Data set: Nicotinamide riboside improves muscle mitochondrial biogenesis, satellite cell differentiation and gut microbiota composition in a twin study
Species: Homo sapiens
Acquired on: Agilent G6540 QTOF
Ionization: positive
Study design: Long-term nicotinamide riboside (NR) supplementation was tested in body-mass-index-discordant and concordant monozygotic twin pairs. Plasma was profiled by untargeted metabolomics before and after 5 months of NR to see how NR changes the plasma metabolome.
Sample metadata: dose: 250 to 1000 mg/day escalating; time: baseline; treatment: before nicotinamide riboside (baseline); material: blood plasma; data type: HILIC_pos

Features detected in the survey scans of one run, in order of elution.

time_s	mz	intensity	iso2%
340	362.925	1.2e3	-
340	105.042	1.1e3	-
340	360.324	1.0e3	-
340	250.178	1.0e3	-
340	685.433	5.3e2	-
340	289.293	4.4e2	-
340	460.238	4.1e2	-
341	173.079	1.1e3	-
341	187.145	4.7e2	-
341	702.536	4.4e2	-
342	277.090	2.1e3	-
342	231.170	2.0e3	-
342	141.103	4.6e2	-
342	57.033	4.3e2	-
342	197.129	4.1e2	-
342	231.145	2.2e3	-
342	132.102	1.6e3	-
342	784.526	1.0e3	-
342	483.409	8.0e2	-
342	262.128	5.5e2	-
342	127.051	5.1e2	-
342	123.054	4.8e2	-
342	272.234	4.4e2	-
343	333.299	3.9e2	-
343	146.082	6.0e2	-
343	203.101	5.5e2	-
343	395.355	5.4e2	-
343	80.948	4.3e2	-
343	295.210	4.1e2	-
344	114.055	5.0e2	-
345	317.056	8.2e2	-
345	239.148	6.4e2	-
345	105.073	4.9e2	-
345	56.049	1.1e3	-
345	322.287	5.7e2	-
345	90.935	5.2e2	-
345	513.418	4.9e2	-
345	208.136	4.0e2	-
346	336.317	6.5e2	-
346	571.460	6.2e2	-
346	266.223	4.5e2	-
346	114.066	8.4e2	-
346	227.176	7.8e2	-
346	148.096	6.9e2	-
346	195.186	6.8e2	-
347	136.048	1.5e3	-
347	364.342	8.8e2	-
347	176.040	7.2e2	-
347	170.033	6.1e2	-
347	395.360	5.5e2	-
347	158.171	4.1e2	-
348	159.113	9.5e2	-
348	556.440	8.6e2	-
348	282.278	4.3e2	-
349	143.118	6.9e2	-
349	923.011	5.3e2	-
349	436.339	5.0e2	-
349	428.378	4.7e2	-
349	152.118	5.0e2	-
350	182.986	7.7e2	-
350	203.103	7.1e2	-
350	226.159	6.7e2	-
350	142.097	5.7e2	-
350	272.234	4.2e2	-
351	180.087	1.7e3	-
351	138.058	1.1e3	-
351	212.144	9.3e2	-
351	658.511	6.5e2	-
351	615.487	5.7e2	-
351	752.500	5.6e2	-
351	546.487	5.5e2	-
351	210.160	4.9e2	-
351	161.092	9.8e2	-
351	114.055	6.7e2	-
351	162.075	6.3e2	-
351	416.145	5.8e2	-
352	141.066	5.9e2	-
352	428.384	5.3e2	-
352	284.295	1.5e3	-
352	243.287	7.6e2	-
352	227.154	4.5e2	-
352	223.155	4.0e2	-
352	211.103	3.9e2	-
353	436.336	6.3e2	-
353	312.325	4.3e2	-
353	358.367	4.2e2	-
353	309.227	4.1e2	-
354	791.513	8.2e2	-
354	300.201	4.8e2	-
354	171.150	4.5e2	-
354	280.236	4.4e2	-
354	151.048	8.5e2	-
354	572.238	6.3e2	-
354	312.362	5.7e2	-
354	628.498	5.5e2	-
354	453.398	4.1e2	-
355	188.102	7.5e2	-
355	316.321	5.2e2	-
356	247.093	1.6e3	-
356	122.054	9.1e2	-
356	308.296	7.5e2	-
356	311.313	5.6e2	-
356	128.082	5.2e2	-
356	256.176	5.0e2	-
356	497.422	4.2e2	-
357	261.144	1.3e3	-
357	148.096	1.1e3	-
357	664.457	6.9e2	-
357	162.076	4.1e2	-
357	310.310	1.8e3	-
357	428.334	7.1e2	-
357	425.366	5.0e2	-
357	237.169	4.8e2	-
357	289.293	4.2e2	-
357	601.467	4.1e2	-
358	436.342	7.1e2	-
358	369.128	5.7e2	-
359	157.170	1.4e3	-
359	394.164	8.6e2	-
359	171.076	7.1e2	-
359	203.064	5.8e2	-
359	124.038	5.0e2	-
359	58.064	4.9e2	-
359	56.049	2.2e3	-
359	164.029	1.9e3	-
359	424.363	1.3e3	-
359	162.112	1.2e3	-
359	176.104	1.1e3	-
359	168.123	8.8e2	-
359	416.149	5.3e2	-
359	157.133	4.7e2	-
359	172.955	4.6e2	-
360	173.092	2.0e3	-
360	198.159	1.3e3	-
360	109.075	8.9e2	-
360	226.159	7.3e2	-
360	199.131	7.3e2	-
360	189.123	1.8e3	-
360	244.192	8.8e2	-
360	780.635	8.2e2	-
361	336.315	6.4e2	-
361	145.076	5.1e2	-
362	187.109	5.9e2	-
362	496.421	1.3e3	-
362	295.128	1.3e3	-
362	203.112	8.2e2	-
362	239.149	6.0e2	-
362	285.297	4.9e2	-
363	663.454	1.4e3	-
363	300.207	4.9e2	-
363	317.052	4.7e2	-
363	702.535	4.0e2	-
363	184.072	9.4e2	-
363	125.986	5.3e2	-
364	350.326	1.4e3	-
364	384.348	1.0e3	-
364	428.381	4.8e2	-
364	88.076	4.6e2	-
364	322.284	4.5e2	-
364	229.201	4.3e2	-
365	262.127	9.2e2	-
365	156.113	4.6e2	-
365	272.233	5.3e2	-
366	79.989	5.5e2	-
366	114.065	5.0e2	-
366	425.365	4.7e2	-
366	497.425	4.5e2	-
367	237.234	5.6e2	-
367	527.439	4.3e2	-
367	367.150	1.8e3	-
367	571.459	6.2e2	-
367	266.222	5.4e2	-
367	226.162	4.8e2	-
367	171.150	4.7e2	-
367	216.969	4.2e2	-
368	453.395	4.8e2	-
368	145.097	4.6e2	-
368	181.169	4.0e2	-
368	436.339	9.7e2	-
368	244.189	6.9e2	-
368	469.393	5.5e2	-
368	105.043	5.3e2	-
368	333.299	4.8e2	-
368	234.222	4.0e2	-
369	377.326	6.8e2	-
369	181.134	4.1e2	-
369	428.386	4.1e2	-
370	152.037	1.2e3	-
370	308.293	7.8e2	-
370	395.353	6.4e2	-
370	312.326	5.2e2	-
370	675.677	4.2e2	-
370	210.160	4.5e2	-
370	209.137	4.5e2	-
370	150.113	4.5e2	-
370	679.511	4.4e2	-
370	237.170	4.0e2	-
371	171.077	5.2e2	-
372	227.173	7.4e2	-
372	225.133	6.7e2	-
372	165.111	4.6e2	-
372	300.205	4.3e2	-
372	257.222	4.1e2	-
372	226.183	3.9e2	-
373	139.051	6.5e2	-
373	391.342	4.6e2	-
373	300.108	1.6e3	-
373	199.130	9.2e2	-
373	226.159	8.1e2	-
373	276.194	7.0e2	-
373	395.358	6.9e2	-
373	392.286	6.6e2	-
373	239.150	5.7e2	-
374	182.985	5.5e2	-
374	312.920	4.3e2	-
374	614.483	1.0e3	-
375	162.076	1.9e3	-
375	223.989	7.4e2	-
376	180.087	7.6e2	-
376	152.117	7.3e2	-
376	182.962	6.5e2	-
376	708.505	6.3e2	-
376	428.338	5.2e2	-
376	147.984	4.5e2	-
376	213.197	4.4e2	-
376	279.160	3.9e2	-
376	707.489	5.7e2	-
376	145.076	4.9e2	-
377	208.133	5.9e2	-
377	161.093	4.7e2	-
377	159.077	4.5e2	-
377	149.024	4.5e2	-
377	111.055	4.1e2	-
377	644.498	4.0e2	-
378	322.285	5.5e2	-
378	331.094	1.4e3	-
378	359.092	1.2e3	-
378	337.109	1.1e3	-
378	371.045	6.1e2	-
379	488.132	1.9e3	-
379	152.032	1.7e3	-
379	346.057	1.5e3	-
379	151.048	1.4e3	-
379	510.115	1.4e3	-
379	264.121	1.2e3	-
379	129.066	1.1e3	-
379	809.523	8.7e2	-
379	102.055	7.2e2	-
379	540.236	7.1e2	-
379	643.272	6.6e2	-
379	495.138	6.2e2	-
379	646.089	5.7e2	-
379	546.488	4.8e2	-
379	191.041	2.1e3	-
379	369.047	2.0e3	-
379	499.143	7.4e2	-
379	336.310	4.3e2	-
379	175.083	4.3e2	-
379	555.980	4.1e2	-
379	142.096	3.9e2	-
380	353.073	5.3e2	-
380	378.325	4.8e2	-
380	658.509	4.6e2	-
381	184.145	1.8e3	-
381	237.233	6.5e2	-
381	546.023	5.5e2	-
381	416.148	5.4e2	-
381	128.082	4.5e2	-
381	196.147	6.8e2	-
381	170.129	5.2e2	-
381	469.391	4.2e2	-
382	190.118	1.9e3	-
382	237.169	4.7e2	-
382	316.320	4.0e2	-
382	248.113	8.9e2	-
382	212.145	7.0e2	-
382	600.463	6.0e2	-
382	257.221	3.9e2	-
383	114.091	4.3e2	-
383	173.092	4.1e2	-
383	515.066	4.1e2	-
384	493.085	7.1e2	-
384	391.344	4.0e2	-
384	122.054	9.4e2	-
384	1081.996	6.9e2	-
384	141.067	5.6e2	-
384	242.223	5.5e2	-
385	478.063	2.1e3	-
385	87.055	2.1e3	-
385	824.075	2.0e3	-
385	1405.014	8.9e2	-
385	1062.015	7.8e2	-
385	227.173	6.5e2	-
385	111.090	4.8e2	-
386	132.066	1.9e3	-
386	114.055	8.9e2	-
386	149.023	8.7e2	-
386	308.294	8.6e2	-
386	875.507	7.2e2	-
386	247.093	7.0e2	-
386	303.026	5.7e2	-
386	675.675	4.8e2	-
386	1048.514	4.2e2	-
386	794.647	4.1e2	-
387	690.023	1.6e3	-
387	344.014	1.5e3	-
387	1435.957	1.3e3	-
387	235.093	8.3e2	-
387	150.076	6.0e2	-
387	1236.993	5.7e2	-
387	1064.487	5.3e2	-
387	1433.978	4.7e2	-
387	1394.525	4.6e2	-
387	1035.027	1.1e3	-
387	1411.501	6.3e2	-
387	1381.030	6.3e2	-
387	1238.994	5.9e2	-
387	689.018	5.7e2	-
387	1057.009	5.1e2	-
387	1420.991	4.9e2	-
387	331.053	4.0e2	-
388	1091.948	1.4e3	-
388	695.032	1.2e3	-
388	1382.034	1.2e3	-
388	212.141	7.6e2	-
388	371.074	7.5e2	-
388	1408.024	4.8e2	-
388	628.496	4.4e2	-
388	1582.990	4.4e2	-
388	1034.024	4.0e2	-
389	786.955	8.3e2	-
389	143.119	8.1e2	-
389	1434.955	7.9e2	-
389	1090.945	7.5e2	-
389	231.098	6.5e2	-
389	565.567	5.1e2	-
389	180.086	4.7e2	-
389	226.181	4.4e2	-
389	1059.008	1.4e3	-
389	1406.018	1.2e3	-
389	1404.013	5.3e2	-
389	161.064	5.2e2	-
389	125.071	4.9e2	-
389	1060.509	4.6e2	-
389	864.015	4.4e2	-
389	285.297	4.1e2	-
390	713.002	9.4e2	-
390	487.945	9.0e2	-
390	273.040	8.8e2	-
390	600.465	5.8e2	-
390	1074.974	5.6e2	-
390	785.952	4.5e2	-
390	1060.009	2.0e3	-
390	730.974	7.5e2	-
390	746.944	5.6e2	-
390	142.097	5.5e2	-
390	243.134	4.9e2	-
390	372.349	4.1e2	-
391	302.020	9.9e2	-
391	370.002	6.2e2	-
391	322.288	5.1e2	-
391	712.003	4.6e2	-
391	729.969	4.0e2	-
392	151.097	1.4e3	-
392	716.009	8.3e2	-
392	237.234	5.7e2	-
392	516.099	5.6e2	-
392	754.618	5.2e2	-
392	1080.984	4.8e2	-
392	288.155	9.8e2	-
392	543.085	9.8e2	-
392	839.071	8.2e2	-
392	358.367	6.8e2	-
392	436.336	6.6e2	-
392	115.086	5.9e2	-
392	279.159	4.5e2	-
392	513.419	4.4e2	-
392	453.398	4.0e2	-
393	868.119	1.7e3	-
393	493.063	1.6e3	-
393	867.113	1.5e3	-
393	544.094	1.5e3	-
393	198.085	1.3e3	-
393	70.065	1.2e3	-
393	116.071	1.2e3	-
393	494.068	1.1e3	-
393	889.094	7.5e2	-
393	890.099	7.4e2	-
393	208.134	6.8e2	-
393	84.045	5.3e2	-
393	322.283	5.1e2	-
393	515.048	4.3e2	-
393	217.155	1.1e3	-
393	157.169	7.0e2	-
393	145.076	5.3e2	-
393	382.993	4.7e2	-
394	264.119	1.4e3	-
394	381.986	8.0e2	-
394	367.004	5.9e2	-
394	133.097	5.4e2	-
